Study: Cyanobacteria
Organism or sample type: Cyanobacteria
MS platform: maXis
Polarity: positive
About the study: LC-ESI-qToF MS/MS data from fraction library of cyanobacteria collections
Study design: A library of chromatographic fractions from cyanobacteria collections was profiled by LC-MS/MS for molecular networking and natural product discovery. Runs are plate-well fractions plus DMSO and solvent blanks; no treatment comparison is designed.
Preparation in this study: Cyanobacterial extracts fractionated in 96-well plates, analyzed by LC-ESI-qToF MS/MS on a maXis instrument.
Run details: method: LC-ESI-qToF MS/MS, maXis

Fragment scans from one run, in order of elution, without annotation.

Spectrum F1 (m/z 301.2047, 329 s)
299.199[1.00], 173.132[0.77], 283.205[0.73], 131.085[0.67], 187.148[0.49], 159.120[0.46], 259.164[0.42], 169.101[0.39], 241.195[0.38], 145.101[0.37]

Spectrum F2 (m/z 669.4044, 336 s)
357.201[1.00], 335.220[0.73], 206.128[0.32], 358.209[0.23], 245.108[0.18], 336.224[0.15], 317.210[0.13], 359.223[0.13], 269.118[0.11], 227.098[0.10]

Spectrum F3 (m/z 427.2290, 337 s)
381.203[1.00], 340.200[0.46], 382.203[0.37], 409.233[0.25], 383.214[0.19], 285.148[0.17], 245.117[0.16], 286.146[0.15], 269.151[0.15], 339.194[0.14]

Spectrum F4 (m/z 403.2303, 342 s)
274.154[1.00], 315.155[0.61], 275.155[0.24], 283.260[0.23], 179.068[0.20], 316.160[0.18], 219.097[0.18], 273.150[0.16], 220.106[0.13], 401.344[0.13]

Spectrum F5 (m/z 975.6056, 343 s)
351.184[1.00], 333.174[0.73], 229.075[0.58], 505.284[0.48], 211.063[0.39], 369.194[0.37], 669.427[0.34], 352.185[0.30], 627.394[0.28], 663.416[0.27]

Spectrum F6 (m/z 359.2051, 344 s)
229.080[1.00], 193.084[0.63], 339.189[0.47], 233.113[0.38], 217.079[0.38], 357.202[0.33], 273.146[0.29], 234.120[0.27], 318.244[0.23], 295.237[0.21]

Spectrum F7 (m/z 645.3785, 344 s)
335.220[1.00], 207.100[0.78], 336.222[0.21], 317.210[0.10], 318.214[0.08], 208.101[0.06], 195.099[0.04], 247.130[0.04], 175.109[0.03], 337.223[0.03]

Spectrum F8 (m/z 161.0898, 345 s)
145.064[1.00], 146.073[0.66], 131.048[0.63], 107.051[0.49], 104.019[0.40], 103.053[0.39], 121.101[0.39], 97.969[0.37], 106.077[0.37], 142.957[0.37]

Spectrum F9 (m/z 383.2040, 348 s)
337.177[1.00], 338.179[0.40], 317.208[0.38], 296.174[0.34], 255.134[0.30], 254.126[0.25], 381.203[0.23], 381.329[0.23], 256.137[0.21], 366.216[0.21]

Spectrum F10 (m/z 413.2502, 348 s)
352.287[1.00], 209.109[0.81], 335.168[0.81], 307.176[0.68], 352.223[0.67], 122.135[0.66], 161.139[0.63], 219.103[0.63], 274.192[0.63], 271.070[0.62]

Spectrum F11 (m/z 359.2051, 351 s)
271.131[1.00], 230.128[0.64], 357.206[0.37], 189.090[0.33], 272.135[0.22], 247.126[0.17], 342.219[0.17], 341.206[0.15], 341.097[0.15], 288.133[0.11]

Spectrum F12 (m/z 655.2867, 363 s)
595.290[1.00], 596.298[0.46], 609.268[0.34], 567.266[0.30], 535.279[0.22], 597.298[0.20], 627.278[0.20], 521.253[0.16], 625.312[0.16], 159.971[0.16]

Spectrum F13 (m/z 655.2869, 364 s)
595.286[1.00], 596.294[0.72], 464.214[0.36], 627.286[0.35], 624.309[0.26], 359.210[0.26], 345.245[0.24], 335.120[0.23], 434.220[0.21], 496.243[0.21]

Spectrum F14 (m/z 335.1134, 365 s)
246.158[1.00], 333.201[0.51], 247.164[0.46], 205.119[0.24], 301.219[0.13], 245.153[0.11], 173.132[0.09], 156.098[0.09], 260.131[0.09], 178.055[0.09]

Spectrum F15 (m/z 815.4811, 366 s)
811.563[1.00], 319.005[0.92], 706.025[0.88], 158.963[0.75], 359.235[0.75], 543.303[0.75], 187.046[0.73], 301.134[0.69], 431.261[0.69], 464.023[0.69]

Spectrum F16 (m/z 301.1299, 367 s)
245.076[1.00], 105.069[0.71], 117.072[0.69], 131.086[0.65], 267.209[0.62], 299.201[0.62], 219.137[0.61], 285.226[0.55], 189.164[0.52], 171.116[0.49]

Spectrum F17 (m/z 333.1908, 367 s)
246.159[1.00], 205.121[0.24], 247.164[0.16], 278.148[0.10], 331.200[0.09], 110.030[0.08], 166.093[0.08], 179.114[0.07], 165.095[0.07], 254.112[0.07]

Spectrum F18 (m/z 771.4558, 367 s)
307.156[1.00], 322.119[0.96], 274.126[0.93], 427.229[0.91], 177.066[0.89], 293.247[0.89], 359.197[0.89], 449.258[0.89], 221.117[0.87], 473.210[0.87]

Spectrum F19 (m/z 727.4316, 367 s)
413.264[1.00], 419.185[0.92], 385.233[0.89], 168.045[0.83], 341.221[0.80], 699.393[0.78], 665.313[0.77], 313.234[0.75], 685.968[0.75], 362.236[0.74]

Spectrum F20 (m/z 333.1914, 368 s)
246.159[1.00], 287.162[0.17], 247.162[0.13], 278.152[0.12], 205.121[0.10], 166.098[0.06], 206.124[0.06], 331.190[0.06], 263.163[0.05], 263.234[0.04]

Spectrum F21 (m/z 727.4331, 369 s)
361.237[1.00], 381.185[0.88], 413.265[0.78], 723.493[0.66], 345.247[0.60], 175.114[0.56], 547.224[0.56], 136.987[0.55], 245.152[0.55], 376.240[0.53]

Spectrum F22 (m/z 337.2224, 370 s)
149.093[1.00], 194.126[0.33], 319.222[0.29], 150.103[0.14], 223.129[0.14], 195.134[0.13], 320.231[0.13], 321.243[0.11], 314.141[0.11], 263.161[0.10]

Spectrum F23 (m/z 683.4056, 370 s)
301.140[1.00], 371.160[0.84], 679.477[0.75], 257.148[0.73], 172.062[0.68], 663.456[0.67], 597.312[0.66], 213.106[0.64], 257.036[0.62], 145.026[0.61]

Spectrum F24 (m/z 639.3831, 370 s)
301.140[1.00], 359.217[0.73], 361.234[0.72], 363.251[0.44], 333.203[0.40], 302.144[0.28], 191.067[0.25], 341.213[0.22], 360.222[0.18], 343.223[0.17]

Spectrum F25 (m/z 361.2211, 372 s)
191.068[1.00], 235.130[0.97], 274.189[0.81], 301.140[0.76], 359.221[0.54], 192.072[0.33], 123.113[0.22], 342.209[0.21], 234.155[0.19], 216.111[0.18]

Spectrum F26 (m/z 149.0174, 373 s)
135.104[1.00], 121.027[0.50], 133.959[0.30], 134.118[0.23], 120.083[0.20], 129.114[0.19], 123.961[0.19], 134.090[0.19], 80.949[0.16], 105.953[0.15]

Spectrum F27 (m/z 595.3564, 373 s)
315.193[1.00], 319.228[0.43], 285.178[0.40], 287.312[0.37], 184.110[0.37], 320.215[0.37], 337.241[0.36], 377.243[0.35], 521.279[0.35], 297.135[0.34]

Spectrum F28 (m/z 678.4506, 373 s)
361.235[1.00], 337.237[0.90], 163.113[0.45], 363.215[0.40], 363.264[0.37], 274.126[0.35], 147.080[0.33], 271.106[0.31], 364.218[0.31], 276.094[0.30]

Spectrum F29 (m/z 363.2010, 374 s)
361.236[1.00], 315.194[0.90], 232.143[0.46], 275.163[0.27], 344.230[0.22], 316.196[0.22], 234.159[0.22], 274.191[0.21], 343.225[0.17], 235.161[0.16]

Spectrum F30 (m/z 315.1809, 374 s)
279.230[1.00], 237.095[0.95], 148.146[0.73], 183.139[0.73], 275.109[0.73], 219.893[0.71], 271.149[0.71], 292.164[0.71], 251.101[0.70], 272.301[0.70]

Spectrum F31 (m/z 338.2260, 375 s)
235.130[1.00], 303.230[0.10], 279.229[0.09], 236.133[0.08], 319.229[0.08], 320.231[0.07], 249.147[0.07], 113.095[0.06], 131.086[0.06], 235.034[0.06]

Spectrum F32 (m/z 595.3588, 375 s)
315.191[1.00], 301.145[0.71], 509.279[0.68], 219.100[0.62], 280.233[0.62], 174.123[0.61], 354.203[0.60], 197.088[0.56], 173.127[0.53], 225.076[0.53]

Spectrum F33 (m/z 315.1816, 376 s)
313.206[1.00], 203.104[0.93], 278.214[0.80], 249.121[0.78], 119.086[0.77], 127.116[0.77], 155.113[0.77], 289.114[0.77], 141.091[0.75], 208.994[0.75]

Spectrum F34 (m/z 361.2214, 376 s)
275.162[1.00], 315.193[0.71], 273.144[0.57], 359.221[0.52], 232.144[0.42], 276.161[0.40], 234.161[0.39], 343.226[0.34], 233.149[0.28], 316.197[0.26]

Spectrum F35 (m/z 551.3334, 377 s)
465.242[1.00], 199.099[0.87], 172.083[0.85], 229.131[0.81], 346.143[0.76], 549.247[0.72], 166.054[0.69], 224.110[0.67], 236.146[0.67], 332.191[0.67]

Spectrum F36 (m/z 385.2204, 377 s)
213.125[1.00], 299.159[0.67], 383.215[0.59], 367.228[0.39], 156.103[0.33], 177.053[0.31], 218.126[0.27], 214.131[0.26], 258.157[0.23], 347.258[0.23]

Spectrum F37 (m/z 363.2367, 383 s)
233.115[1.00], 361.232[0.41], 235.129[0.21], 193.083[0.20], 345.243[0.18], 223.130[0.17], 320.257[0.15], 361.186[0.13], 276.172[0.13], 299.197[0.13]

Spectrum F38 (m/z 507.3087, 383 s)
381.188[1.00], 349.212[0.62], 142.064[0.61], 267.094[0.60], 183.104[0.58], 340.222[0.54], 283.095[0.53], 303.123[0.53], 141.048[0.51], 243.123[0.51]

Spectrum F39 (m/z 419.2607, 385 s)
377.094[1.00], 378.091[0.58], 385.241[0.40], 362.816[0.34], 377.194[0.31], 338.231[0.27], 219.100[0.26], 382.317[0.26], 373.254[0.26], 187.074[0.25]

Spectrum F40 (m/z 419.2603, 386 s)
377.091[1.00], 378.097[0.37], 352.029[0.20], 253.098[0.16], 201.892[0.16], 192.080[0.16], 239.137[0.15], 289.198[0.15], 133.083[0.14], 96.002[0.14]

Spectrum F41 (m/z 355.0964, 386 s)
152.062[1.00], 353.182[0.89], 316.224[0.81], 195.026[0.77], 165.069[0.75], 203.144[0.75], 277.222[0.75], 168.996[0.73], 175.021[0.71], 166.078[0.69]

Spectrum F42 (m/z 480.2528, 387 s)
332.218[1.00], 345.185[0.44], 358.941[0.41], 255.093[0.39], 299.213[0.38], 350.220[0.38], 153.087[0.37], 193.052[0.37], 241.176[0.37], 243.151[0.37]

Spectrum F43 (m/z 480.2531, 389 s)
332.224[1.00], 168.102[0.46], 477.354[0.46], 233.143[0.46], 321.091[0.45], 347.196[0.45], 143.108[0.44], 171.142[0.44], 206.044[0.43], 313.212[0.43]

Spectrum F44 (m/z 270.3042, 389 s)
156.952[1.00], 141.126[0.90], 167.066[0.88], 113.129[0.86], 111.087[0.80], 230.120[0.71], 219.091[0.64], 153.846[0.63]

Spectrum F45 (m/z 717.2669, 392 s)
657.271[1.00], 623.286[0.73], 595.286[0.47], 421.235[0.42], 671.255[0.41], 715.402[0.40], 659.287[0.39], 596.292[0.36], 658.278[0.31], 561.269[0.29]

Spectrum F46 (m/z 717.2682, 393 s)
657.273[1.00], 658.277[0.63], 715.410[0.43], 595.285[0.38], 535.272[0.35], 320.229[0.28], 393.197[0.27], 413.268[0.25], 543.210[0.23], 596.305[0.22]

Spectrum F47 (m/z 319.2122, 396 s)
317.210[1.00], 303.241[0.41], 233.967[0.31], 259.136[0.30], 115.038[0.25], 217.119[0.23], 276.156[0.23], 119.099[0.23], 157.084[0.22], 259.239[0.22]

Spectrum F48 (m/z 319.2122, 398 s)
317.211[1.00], 301.214[0.22], 127.073[0.15], 137.068[0.14], 219.179[0.14], 317.329[0.13], 214.164[0.13], 200.145[0.13], 255.125[0.13], 219.138[0.13]

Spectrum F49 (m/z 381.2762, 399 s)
339.239[1.00], 213.104[0.73], 255.147[0.73], 297.199[0.60], 340.245[0.60], 379.315[0.44], 379.238[0.31], 175.075[0.29], 331.223[0.29], 363.289[0.28]

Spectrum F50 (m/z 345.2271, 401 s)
343.226[1.00], 329.248[0.25], 189.128[0.21], 251.205[0.18], 159.114[0.16], 273.215[0.14], 193.158[0.13], 286.309[0.11], 171.122[0.11], 330.246[0.11]

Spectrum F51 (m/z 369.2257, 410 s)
309.203[1.00], 310.206[0.28], 367.225[0.11], 367.269[0.11], 327.088[0.10], 343.178[0.09], 316.702[0.08], 163.072[0.07], 166.081[0.07], 327.233[0.07]

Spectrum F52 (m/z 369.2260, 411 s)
309.205[1.00], 310.205[0.29], 343.180[0.12], 165.070[0.10], 199.914[0.09], 367.276[0.09], 158.098[0.08], 159.079[0.08], 164.141[0.08], 324.327[0.07]

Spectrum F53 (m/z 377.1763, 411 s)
309.203[1.00], 310.209[0.25], 311.205[0.07], 334.200[0.07], 223.130[0.06], 312.227[0.05], 235.147[0.05], 375.299[0.05], 193.083[0.04], 173.069[0.04]

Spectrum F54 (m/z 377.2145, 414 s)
309.204[1.00], 279.156[0.68], 223.129[0.34], 375.246[0.32], 310.210[0.29], 280.157[0.21], 203.176[0.18], 194.127[0.18], 208.118[0.16], 317.238[0.14]

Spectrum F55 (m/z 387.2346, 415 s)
309.204[1.00], 310.209[0.30], 369.125[0.19], 343.221[0.11], 353.678[0.07], 293.199[0.07], 349.190[0.07], 362.135[0.07], 166.026[0.07], 283.259[0.07]

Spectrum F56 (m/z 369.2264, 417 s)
309.201[1.00], 166.080[0.54], 147.119[0.33], 165.067[0.33], 310.204[0.32], 261.069[0.27], 327.080[0.23], 211.158[0.18], 303.221[0.17], 279.078[0.17]

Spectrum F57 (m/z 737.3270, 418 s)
369.241[1.00], 370.246[0.32], 391.107[0.19], 474.378[0.13], 301.136[0.10], 414.260[0.09], 413.267[0.08], 392.119[0.08], 429.231[0.07], 677.982[0.06]

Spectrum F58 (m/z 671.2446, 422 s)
345.241[1.00], 346.244[0.45], 568.263[0.04], 653.269[0.04], 611.242[0.04], 347.246[0.04], 567.250[0.03], 669.406[0.03], 539.270[0.03], 667.421[0.03]

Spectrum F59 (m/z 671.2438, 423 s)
345.239[1.00], 346.240[0.41], 584.272[0.13], 668.402[0.12], 567.271[0.10], 468.217[0.09], 133.104[0.09], 404.183[0.09], 420.195[0.08], 611.250[0.08]

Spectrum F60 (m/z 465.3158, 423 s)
463.299[1.00], 389.204[0.41], 422.135[0.41], 462.781[0.40], 227.198[0.39], 316.168[0.38], 352.990[0.37], 365.155[0.37], 270.334[0.36], 385.152[0.36]

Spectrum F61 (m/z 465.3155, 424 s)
463.301[1.00], 307.153[0.44], 345.230[0.38], 380.266[0.37], 462.255[0.35], 256.118[0.33], 417.296[0.33], 463.185[0.33], 277.216[0.32], 407.227[0.31]

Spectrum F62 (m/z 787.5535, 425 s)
465.334[1.00], 466.337[0.35], 345.239[0.31], 467.345[0.08], 346.242[0.06], 369.233[0.05], 439.262[0.05], 595.388[0.04], 439.317[0.04], 785.498[0.04]

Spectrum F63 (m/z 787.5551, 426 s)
465.334[1.00], 466.337[0.70], 345.240[0.62], 467.344[0.09], 346.241[0.08], 343.223[0.08], 345.205[0.08], 343.889[0.07], 464.195[0.06], 344.151[0.06]

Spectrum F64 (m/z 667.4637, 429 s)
345.240[1.00], 346.246[0.27], 347.258[0.13], 370.246[0.12], 326.046[0.08], 369.239[0.08], 362.226[0.08], 252.058[0.07], 318.212[0.07], 412.100[0.06]

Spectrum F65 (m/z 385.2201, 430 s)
298.191[1.00], 257.152[0.48], 315.192[0.19], 339.192[0.15], 299.196[0.12], 218.127[0.10], 177.086[0.09], 258.153[0.08], 178.096[0.07], 261.147[0.07]

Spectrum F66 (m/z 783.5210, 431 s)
369.240[1.00], 437.304[0.94], 438.306[0.44], 370.245[0.30], 441.340[0.18], 367.231[0.14], 425.222[0.12], 173.080[0.11], 370.208[0.11], 721.406[0.10]

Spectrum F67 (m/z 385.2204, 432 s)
339.192[1.00], 257.151[0.69], 298.192[0.60], 299.195[0.38], 367.222[0.24], 258.155[0.21], 315.192[0.20], 340.200[0.18], 219.098[0.17], 261.144[0.17]

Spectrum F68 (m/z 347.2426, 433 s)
345.240[1.00], 327.235[0.08], 281.191[0.08], 273.187[0.04], 329.246[0.04], 299.201[0.04], 213.124[0.04], 223.145[0.03], 263.178[0.03], 199.114[0.03]

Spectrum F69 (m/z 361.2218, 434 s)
274.191[1.00], 235.131[0.33], 233.151[0.11], 275.195[0.10], 236.134[0.05], 291.191[0.05], 306.180[0.05], 343.224[0.05], 193.119[0.04], 273.181[0.04]

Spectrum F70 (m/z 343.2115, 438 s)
169.106[1.00], 203.143[0.89], 145.098[0.81], 159.118[0.76], 183.117[0.75], 249.184[0.67], 264.172[0.67], 300.194[0.66], 299.199[0.64], 224.125[0.63]

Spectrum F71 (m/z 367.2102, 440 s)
235.132[1.00], 365.268[0.79], 365.173[0.63], 291.201[0.61], 149.104[0.45], 194.127[0.42], 234.120[0.39], 157.062[0.38], 186.101[0.38], 153.124[0.38]

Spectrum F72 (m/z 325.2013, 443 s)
307.261[1.00], 285.282[0.81], 143.086[0.67], 199.119[0.62], 197.133[0.59], 147.119[0.58], 111.079[0.56], 277.178[0.56], 149.095[0.55], 263.178[0.52]

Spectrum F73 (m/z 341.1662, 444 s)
275.215[1.00], 282.192[0.92], 119.016[0.79], 147.111[0.77], 163.014[0.75], 171.119[0.74], 144.002[0.73], 235.168[0.71], 325.213[0.70], 110.974[0.67]

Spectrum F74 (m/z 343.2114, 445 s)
341.178[1.00], 131.084[0.19], 199.147[0.19], 104.064[0.13], 165.021[0.12], 327.229[0.12], 189.031[0.11], 122.067[0.11], 119.014[0.10], 201.045[0.10]

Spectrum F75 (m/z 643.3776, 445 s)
341.178[1.00], 342.181[0.53], 343.221[0.16], 319.222[0.16], 641.393[0.12], 641.351[0.08], 360.192[0.08], 320.222[0.08], 313.181[0.07], 343.181[0.07]

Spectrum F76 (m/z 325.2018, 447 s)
323.195[1.00], 277.181[0.32], 323.256[0.15], 145.107[0.10], 155.128[0.09], 131.018[0.09], 109.064[0.08], 107.022[0.08], 169.099[0.07], 220.192[0.07]

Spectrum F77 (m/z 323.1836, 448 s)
275.200[1.00], 321.242[0.52], 276.204[0.46], 149.095[0.44], 149.135[0.43], 217.146[0.42], 219.173[0.39], 257.192[0.39], 133.099[0.37], 197.116[0.35]

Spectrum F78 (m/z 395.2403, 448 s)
353.173[1.00], 393.211[0.32], 317.182[0.25], 354.178[0.22], 357.151[0.21], 189.015[0.18], 392.254[0.16], 172.944[0.14], 223.128[0.13], 335.195[0.13]

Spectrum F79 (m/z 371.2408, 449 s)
369.247[1.00], 350.155[0.48], 353.164[0.43], 145.086[0.40], 150.132[0.39], 299.173[0.39], 333.168[0.39], 326.126[0.38], 368.212[0.36], 335.191[0.35]

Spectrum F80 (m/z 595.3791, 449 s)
317.179[1.00], 335.190[0.43], 318.180[0.39], 595.388[0.14], 339.185[0.13], 319.184[0.10], 336.195[0.09], 315.156[0.07], 171.038[0.06], 319.226[0.06]

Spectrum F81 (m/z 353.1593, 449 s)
271.095[1.00], 189.015[0.46], 272.097[0.21], 190.022[0.09], 351.287[0.08], 332.146[0.08], 332.218[0.07], 305.254[0.06], 171.004[0.06], 291.208[0.06]

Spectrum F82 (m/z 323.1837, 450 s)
275.207[1.00], 209.156[0.73], 161.132[0.61], 142.079[0.60], 263.196[0.59], 161.096[0.58], 175.112[0.58], 280.240[0.56], 184.124[0.55], 283.182[0.55]

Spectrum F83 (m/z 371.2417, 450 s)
369.238[1.00], 144.095[0.71], 146.979[0.70], 187.055[0.68], 220.999[0.67], 353.252[0.66], 203.970[0.64], 230.124[0.62], 119.088[0.61], 262.051[0.61]

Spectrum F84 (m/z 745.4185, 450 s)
743.429[1.00], 513.318[0.74], 413.265[0.54], 323.192[0.44], 414.260[0.44], 190.127[0.34], 741.418[0.32], 553.363[0.32], 531.324[0.30], 515.351[0.28]

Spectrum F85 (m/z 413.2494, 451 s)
175.146[1.00], 343.230[0.99], 207.097[0.88], 238.138[0.88], 287.099[0.72], 211.143[0.70], 411.254[0.68], 281.133[0.67], 308.231[0.67], 144.102[0.66]

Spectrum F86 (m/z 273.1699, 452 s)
230.220[1.00], 271.115[0.21], 229.214[0.19], 212.209[0.17], 248.231[0.17], 271.079[0.16], 234.184[0.13], 143.122[0.11], 172.117[0.11], 188.110[0.11]

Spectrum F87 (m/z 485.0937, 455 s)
483.379[1.00], 347.252[0.82], 224.057[0.64], 482.370[0.59], 482.571[0.46], 213.117[0.43], 234.101[0.43], 128.955[0.42], 299.079[0.41], 144.097[0.39]

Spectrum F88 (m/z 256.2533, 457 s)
173.174[1.00], 194.080[0.70], 254.259[0.70], 102.085[0.65], 161.058[0.62], 111.081[0.60], 193.121[0.58]

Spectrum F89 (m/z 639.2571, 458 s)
579.258[1.00], 580.259[0.48], 551.225[0.29], 637.299[0.20], 465.199[0.15], 478.198[0.14], 611.270[0.14], 317.209[0.12], 491.206[0.11], 581.265[0.10]

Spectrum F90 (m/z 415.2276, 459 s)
347.256[1.00], 348.259[0.24], 413.269[0.13], 325.205[0.08], 236.115[0.06], 90.981[0.06], 173.095[0.06], 285.279[0.06], 350.262[0.05], 131.089[0.05]

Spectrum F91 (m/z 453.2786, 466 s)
387.250[1.00], 413.259[0.88], 258.164[0.56], 451.293[0.55], 247.131[0.49], 287.215[0.49], 365.178[0.48], 391.257[0.47], 395.263[0.47], 434.678[0.46]

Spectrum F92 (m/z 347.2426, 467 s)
345.241[1.00], 187.115[0.17], 301.210[0.16], 245.158[0.15], 167.086[0.14], 329.254[0.12], 128.058[0.11], 255.221[0.11], 303.221[0.10], 288.235[0.10]

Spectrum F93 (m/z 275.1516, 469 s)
213.170[1.00], 119.086[0.91], 229.090[0.86], 95.086[0.85], 141.113[0.85], 109.101[0.83], 203.158[0.80], 273.215[0.71], 235.169[0.70], 241.196[0.70]

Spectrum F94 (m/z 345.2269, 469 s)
343.222[1.00], 329.246[0.35], 343.181[0.28], 137.101[0.27], 109.062[0.27], 233.153[0.26], 151.109[0.24], 218.115[0.24], 209.087[0.24], 251.029[0.23]

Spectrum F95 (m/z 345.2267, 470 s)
93.072[1.00], 343.233[0.94], 139.113[0.70], 153.038[0.67], 107.084[0.63], 343.295[0.62], 117.070[0.58], 201.104[0.56], 304.206[0.56], 301.214[0.55]

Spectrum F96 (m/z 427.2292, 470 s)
165.089[1.00], 385.232[0.97], 166.095[0.45], 299.121[0.35], 363.254[0.29], 115.042[0.24], 407.797[0.23], 424.269[0.22], 141.054[0.21], 257.109[0.21]

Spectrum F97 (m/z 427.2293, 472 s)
165.090[1.00], 363.250[0.50], 235.128[0.43], 385.225[0.40], 349.212[0.33], 345.243[0.30], 285.101[0.29], 175.787[0.25], 425.262[0.25], 105.069[0.24]

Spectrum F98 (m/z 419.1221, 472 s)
417.307[1.00], 249.222[0.90], 217.154[0.86], 380.176[0.86], 406.266[0.86], 307.187[0.84], 222.127[0.81], 293.199[0.79], 381.283[0.79], 155.088[0.77]

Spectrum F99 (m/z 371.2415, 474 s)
369.242[1.00], 367.190[0.14], 329.258[0.11], 184.103[0.10], 369.296[0.10], 251.098[0.10], 150.139[0.10], 263.277[0.09], 331.259[0.09], 187.115[0.09]

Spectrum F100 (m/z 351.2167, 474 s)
349.185[1.00], 149.136[0.28], 253.181[0.27], 267.169[0.27], 147.075[0.26], 232.212[0.26], 307.200[0.26], 332.195[0.24], 146.102[0.24], 267.065[0.24]

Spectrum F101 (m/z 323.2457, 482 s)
277.216[1.00], 151.111[0.21], 189.133[0.10], 249.222[0.09], 259.207[0.08], 278.221[0.08], 109.097[0.08], 179.142[0.08], 231.211[0.08], 165.126[0.07]

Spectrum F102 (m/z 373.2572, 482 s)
239.180[1.00], 270.105[0.95], 288.215[0.91], 143.082[0.90], 301.221[0.88], 171.115[0.85], 109.103[0.83], 135.121[0.83], 145.103[0.83], 228.135[0.81]

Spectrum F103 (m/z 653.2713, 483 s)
349.212[1.00], 620.296[0.51], 460.220[0.48], 619.289[0.42], 412.165[0.31], 547.233[0.28], 593.271[0.27], 565.272[0.26], 350.212[0.25], 445.206[0.23]

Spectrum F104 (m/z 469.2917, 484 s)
466.536[1.00], 467.536[0.65], 381.213[0.48], 195.070[0.45], 399.281[0.43], 168.004[0.42], 354.083[0.42], 411.192[0.40], 467.321[0.39], 402.872[0.34]

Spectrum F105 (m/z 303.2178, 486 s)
301.131[1.00], 261.172[0.24], 169.882[0.24], 242.944[0.23], 172.104[0.23], 199.158[0.22], 189.165[0.22], 152.148[0.21], 191.185[0.21], 242.129[0.21]

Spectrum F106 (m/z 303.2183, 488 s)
301.132[1.00], 281.179[0.44], 301.210[0.41], 285.229[0.33], 285.276[0.30], 135.114[0.27], 244.099[0.27], 243.226[0.26], 145.095[0.25], 163.144[0.25]

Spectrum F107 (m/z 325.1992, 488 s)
277.213[1.00], 181.155[0.48], 232.209[0.38], 147.133[0.31], 278.221[0.30], 304.164[0.28], 224.122[0.27], 323.199[0.27], 153.139[0.26], 199.167[0.25]

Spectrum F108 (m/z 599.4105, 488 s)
337.206[1.00], 319.195[0.81], 338.210[0.32], 320.200[0.27], 317.257[0.11], 355.215[0.09], 325.217[0.09], 317.209[0.07], 359.285[0.06], 597.401[0.06]

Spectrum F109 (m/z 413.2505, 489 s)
207.100[1.00], 287.162[0.92], 247.129[0.62], 206.132[0.31], 273.030[0.28], 395.257[0.15], 285.185[0.15], 271.248[0.15], 208.103[0.14], 411.173[0.12]

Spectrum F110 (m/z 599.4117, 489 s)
319.194[1.00], 337.205[0.87], 320.195[0.37], 338.208[0.20], 321.199[0.14], 597.402[0.12], 317.247[0.09], 355.215[0.09], 461.181[0.09], 520.289[0.08]

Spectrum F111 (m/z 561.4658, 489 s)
263.237[1.00], 245.227[0.47], 264.241[0.32], 147.119[0.30], 161.132[0.24], 189.162[0.22], 167.143[0.21], 185.157[0.21], 281.245[0.20], 133.101[0.17]

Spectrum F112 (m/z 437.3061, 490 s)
319.199[1.00], 435.308[0.84], 377.304[0.65], 337.204[0.29], 225.127[0.27], 217.102[0.24], 163.154[0.22], 376.171[0.20], 221.108[0.19], 244.105[0.19]

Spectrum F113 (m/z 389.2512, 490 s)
149.022[1.00], 263.160[0.67], 331.262[0.63], 303.196[0.59], 251.161[0.44], 264.162[0.42], 371.260[0.39], 325.213[0.37], 190.106[0.33], 337.153[0.33]

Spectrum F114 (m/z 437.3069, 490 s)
377.301[1.00], 435.310[0.84], 373.268[0.43], 337.203[0.31], 378.309[0.24], 434.296[0.20], 319.195[0.19], 193.091[0.13], 415.274[0.13], 216.920[0.13]

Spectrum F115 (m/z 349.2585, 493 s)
303.232[1.00], 304.239[0.63], 247.208[0.57], 245.191[0.53], 347.251[0.51], 331.264[0.50], 147.116[0.44], 189.168[0.42], 161.129[0.28], 277.216[0.25]

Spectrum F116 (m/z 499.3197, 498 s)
467.312[1.00], 482.341[0.93], 481.328[0.70], 441.293[0.43], 429.160[0.35], 365.266[0.33], 468.320[0.32], 469.321[0.32], 239.011[0.31], 131.965[0.28]

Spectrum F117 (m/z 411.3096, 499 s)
273.030[1.00], 259.169[0.66], 191.107[0.64], 409.285[0.57], 173.097[0.43], 233.164[0.43], 227.185[0.39], 274.033[0.37], 220.121[0.36], 333.280[0.34]

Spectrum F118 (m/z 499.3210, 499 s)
481.327[1.00], 467.312[0.84], 412.293[0.65], 482.335[0.52], 468.315[0.43], 441.295[0.27], 355.226[0.23], 497.320[0.21], 271.130[0.21], 365.264[0.20]
